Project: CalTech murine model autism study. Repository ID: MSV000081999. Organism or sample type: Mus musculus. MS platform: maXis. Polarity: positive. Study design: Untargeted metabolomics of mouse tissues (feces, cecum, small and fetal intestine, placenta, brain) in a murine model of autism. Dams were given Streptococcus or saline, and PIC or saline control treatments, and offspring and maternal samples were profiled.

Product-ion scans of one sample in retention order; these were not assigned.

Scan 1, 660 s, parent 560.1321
strong (>30%): 557.3287 560.1329
medium (5-30%): 146.9811 150.9852 163.0108 176.1346 177.1124 212.9163 225.0638 226.0574 226.0984 227.0402 239.1318 256.2593 268.9997 287.0066 295.0569 297.0838 300.0588 301.0084 302.0550 309.2758 309.9354 357.0663 358.0526 358.0706 367.1930 372.1079 373.1026 374.1005 375.0966 432.3210 439.1252 519.2601 520.2653 557.4907

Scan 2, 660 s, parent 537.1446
strong (>30%): 223.0637 225.0410 281.0495 285.0049 299.0620 355.0716 371.0994 372.0978 373.1015 497.2766
medium (5-30%): 89.0562 206.0439 226.0495 227.0242 230.9138 233.0873 266.9978 267.9976 268.9656 300.0592 317.0574 356.0734 357.0491 372.0243 378.1886 421.2553 433.2213 449.2309 459.0964 497.3143 498.0586 498.2936 519.1964 521.3642 535.3266 535.3586

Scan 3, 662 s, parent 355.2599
strong (>30%): 355.2601
medium (5-30%): 353.1330 353.2848
weak (<5%): 89.0592 113.0777 128.1476 140.9988 155.1415 167.0629 182.0865 183.0279 189.1601 209.0243 235.1960 240.1335 246.0046 266.2542 276.2069 296.2954 325.1597

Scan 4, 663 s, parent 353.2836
strong (>30%): 353.2810
medium (5-30%): 75.0231 77.0002 157.0312 166.0895 222.1625 230.1359 285.8144 331.3031 351.2494
weak (<5%): 129.0697 148.0494 166.2078 191.0697 212.0329 300.1140 330.6817 331.6823 332.2847 334.1613 351.1888 351.3007

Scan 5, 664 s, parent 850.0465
strong (>30%): 807.9973 850.0486
medium (5-30%): 184.0731 337.1058 340.9149 464.2413 543.9598 563.9629 577.5097 655.9843 675.9746 807.9027 808.9961
weak (<5%): 133.0980 144.0752 175.9789 185.9480 274.9840 286.9667 327.2176 431.9608 449.1695 583.9508 792.4924 809.9915

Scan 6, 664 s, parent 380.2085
strong (>30%): 189.0032 339.1828 357.1920 359.1888
medium (5-30%): 130.9969 150.9782 154.9974 155.9860 166.9738 167.0132 167.0273 170.0574 170.9895 181.0159 185.0075 187.0014 199.0006 199.0273 201.0231 203.0204 211.0291 212.0373 213.0410 229.0156 229.0571 235.1029 257.0801 283.0968 296.1689 337.1837 339.2176 340.1813 357.1470 358.1932 377.0298 380.2064

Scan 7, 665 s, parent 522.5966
strong (>30%): 522.5959
weak (<5%): 184.0709 242.8483 253.0564 270.3144 294.9537 301.0482 324.6967 493.8408

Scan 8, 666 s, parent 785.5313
strong (>30%): 184.0732 195.0015 785.5283
medium (5-30%): 591.5343 592.5356 593.5304 603.5220 617.5537 618.5496 782.5648 783.5032 783.5758
weak (<5%): 121.0997 124.9978 195.9165 425.8964 637.3417

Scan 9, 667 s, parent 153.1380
strong (>30%): 153.1361
medium (5-30%): 126.0674 131.1025
weak (<5%): 130.9575 148.0244

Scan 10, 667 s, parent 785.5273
strong (>30%): 184.0723 195.0021 785.5295
medium (5-30%): 123.1163 176.9917 591.5375 592.5374 593.5376 603.5373 613.5184 617.5532 717.5119 782.5405 782.5781 783.4537 783.5125
weak (<5%): 104.1059 125.0033 185.0777 227.9007 229.0602 287.1094 339.2822 390.0850 395.3247 411.0236 455.2556 475.9871 513.5085 530.0537 589.5143 593.5762 599.5138 683.7234 740.0770

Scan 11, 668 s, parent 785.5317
strong (>30%): 184.0721 195.0011 785.5295
medium (5-30%): 176.9889 196.0094 294.1325 591.5347 592.5311 592.5505 613.5157 617.5539 783.5209 783.5691
weak (<5%): 185.0777 393.1921 415.2091 614.5299 727.7495 782.5252 782.5697

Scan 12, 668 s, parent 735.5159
strong (>30%): 184.0718 563.5015 564.5085
medium (5-30%): 137.1280 161.1291 175.1041 191.1749 233.2284 254.1444 313.1794 326.2664 339.2897 352.9231 415.2425 483.2683 550.4960 561.4764 563.3876 563.4338 565.4803 582.0215 591.3615 599.4802 663.5009 698.3593 733.4778
weak (<5%): 83.0822 121.0964 185.0724 222.9489 234.2218 297.0649 549.4950 565.4429 670.8235 733.9824

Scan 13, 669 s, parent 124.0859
strong (>30%): 124.0859
weak (<5%): 83.0577 84.0422 90.9484 100.0317 111.9494 115.9653

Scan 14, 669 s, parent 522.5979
strong (>30%): 522.5968
weak (<5%): 121.0980 134.9995 136.0598 162.9015 165.9227 184.0735 206.1952 223.0559 259.1706 270.3131 279.2356 341.0725 381.2926 407.7926 418.2728 433.2395 465.2348 481.2407 520.5820

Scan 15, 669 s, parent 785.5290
strong (>30%): 184.0707 195.0021 785.5356
medium (5-30%): 185.0778 196.0090 265.3043 591.5394 592.5427 617.5530 782.5643 783.5100
weak (<5%): 111.1161 590.5240 592.3752 783.5679

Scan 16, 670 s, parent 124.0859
strong (>30%): 124.0866
medium (5-30%): 82.0250 116.9712
weak (<5%): 80.0489 83.0629 91.0249 115.9640

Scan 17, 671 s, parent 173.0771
strong (>30%): 173.0762
medium (5-30%): 113.0941 128.1042 130.0329 130.0606 137.9654 150.9377 166.9514

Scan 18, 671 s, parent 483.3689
strong (>30%): 483.3689
medium (5-30%): 85.1005 97.0993 127.1066 132.9833 140.9945 149.0153 163.1458 175.1019 175.1367 196.8694 207.0612 225.8737 227.1252 229.9863 239.1469 261.1223 267.8751 283.2685 305.0632 314.9851 334.9393 390.7791 399.7917 402.1908 404.9699 421.0945 423.0954 435.0516 435.3690 440.3652 442.7198 446.1277 480.5646 481.2252 481.3526

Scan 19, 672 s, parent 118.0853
strong (>30%): 118.0849
medium (5-30%): 93.9595

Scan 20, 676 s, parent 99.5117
strong (>30%): 83.9986 88.0031 97.0098
medium (5-30%): 78.9977 89.0029 92.9465 96.0060

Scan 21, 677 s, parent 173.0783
strong (>30%): 173.0784
medium (5-30%): 151.9441
weak (<5%): 137.9589 142.0412

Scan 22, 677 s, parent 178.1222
strong (>30%): 178.1235
medium (5-30%): 86.0951 91.0557 95.0303 121.0768 122.0347 135.9268 137.9187 153.9344 162.0464

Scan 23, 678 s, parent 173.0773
strong (>30%): 173.0787
medium (5-30%): 87.0461 130.0591 131.9269 133.9331 151.9407 159.9558

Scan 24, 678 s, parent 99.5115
strong (>30%): 88.0036 89.0022 91.9905 97.0097
medium (5-30%): 78.9977

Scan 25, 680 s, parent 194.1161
strong (>30%): 194.1146
medium (5-30%): 135.0402 136.0469 152.0829 170.9516 172.9433

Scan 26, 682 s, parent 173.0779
strong (>30%): 173.0779
medium (5-30%): 124.9401 130.0617 133.9299 153.9536 155.9673

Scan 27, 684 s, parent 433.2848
strong (>30%): 433.2865
medium (5-30%): 111.0459 151.0891 173.0926 188.1079 201.1065 202.9976 216.1216 216.1391 231.1486 232.1455 239.1113 239.2348 258.1941 290.1520 317.0720 333.1609 347.1712 358.1866 375.2051 377.2251 389.2741 400.2876 416.2531 419.3766
weak (<5%): 123.1104 124.1215 161.1376 163.9612 178.9862 189.0101 303.1483 333.2039 342.1444 403.2388 416.2141

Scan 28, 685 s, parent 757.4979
strong (>30%): 184.0734 757.4963
medium (5-30%): 185.0704 195.0040 563.5125 589.5271 591.5370
weak (<5%): 177.0526 196.0024 239.2343 590.4013

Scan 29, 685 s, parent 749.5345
strong (>30%): 184.0740 577.5195
medium (5-30%): 125.0007 184.0475 185.0775 339.2859 563.5107 564.5003 576.5175 578.5255 579.5209 605.5539 747.5203
weak (<5%): 191.1779 254.1326 311.7307 575.5025 577.4277 706.4558 730.5533 746.4824

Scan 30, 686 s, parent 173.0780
strong (>30%): 173.0768
medium (5-30%): 87.0432 104.9946 130.0594 131.0832 133.0768 143.0434 148.9428
weak (<5%): 119.9503

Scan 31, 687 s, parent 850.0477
strong (>30%): 808.0007 850.0474
medium (5-30%): 184.0711 198.9703 451.9601 592.5289 675.9807 809.0016 809.9932
weak (<5%): 471.9659

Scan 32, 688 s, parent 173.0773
strong (>30%): 173.0756
medium (5-30%): 108.0774 130.0604 131.0612 148.9502
weak (<5%): 115.0726 143.0727

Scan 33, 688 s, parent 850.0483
strong (>30%): 807.9961 850.0485
medium (5-30%): 139.1159 145.0718 150.1087 184.0729 198.9722 254.9720 264.2768 297.9702 345.1650 395.2787 552.0068 675.9887 709.1656 742.6227 805.4531 807.8688 809.0140 847.5676 848.0316
weak (<5%): 164.0112 240.1525 257.9500 303.1523 309.1959 397.7508 412.9219 417.2051 475.2213 524.9982 621.5624 695.9869 706.1731 740.5092 830.8629

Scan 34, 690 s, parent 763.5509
strong (>30%): 184.0716 591.5352 592.5417
medium (5-30%): 185.0772 353.3030 577.5178 589.5123 593.5477 625.5179 760.5864 761.5933
weak (<5%): 313.2765

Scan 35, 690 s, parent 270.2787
strong (>30%): 85.0976 111.1151 124.0724 132.9845 137.0653 145.1034 162.1051 170.0752 228.1466 255.1563

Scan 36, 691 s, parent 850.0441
strong (>30%): 807.9991
medium (5-30%): 184.0754 355.8655 431.9437 543.9578 675.9768 793.4883 809.0125 846.5610 850.0481
weak (<5%): 319.9337 591.5456

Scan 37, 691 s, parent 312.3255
strong (>30%): 312.3277
medium (5-30%): 82.9469 88.0771 107.0821 133.0708 175.0027 228.0600 248.9586 255.1203 270.2762 310.3007
weak (<5%): 80.9463 127.1127 134.9789 142.0400 147.1141 154.8751 162.9649 186.8816 197.0988 237.1123 249.1995 271.2966 272.8741 276.2510 277.2097 310.2668

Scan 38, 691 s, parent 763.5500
strong (>30%): 184.0721 591.5350 592.5347
medium (5-30%): 353.3009 577.5167 589.5204 590.5238 593.5423 625.5259 760.5872 761.5896
weak (<5%): 626.5189

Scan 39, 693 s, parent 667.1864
strong (>30%): 631.1679 632.1609 667.1861
medium (5-30%): 331.1028 497.1248 543.1506 572.1578 573.1456 590.1647 624.2127 629.1644 629.2375 633.1683 649.1785 650.1575 651.1837
weak (<5%): 495.1215 513.1382 544.1762 603.1712 604.1702 606.1616 623.2314 634.1609 665.1763

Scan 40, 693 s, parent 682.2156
strong (>30%): 299.1373 641.1886 642.1906 643.1853 644.2003 679.4387
medium (5-30%): 199.1213 205.0501 257.1349 271.0501 282.2786 313.0658 325.0566 327.0582 365.0813 465.1210 481.5320 488.1109 491.1279 523.1133 524.1431 525.1222 527.1376 531.1130 554.1981 568.1591 602.4541 611.4863 613.2051 615.1935 638.1872 640.1893 640.9625 645.1909 659.1994 680.4436
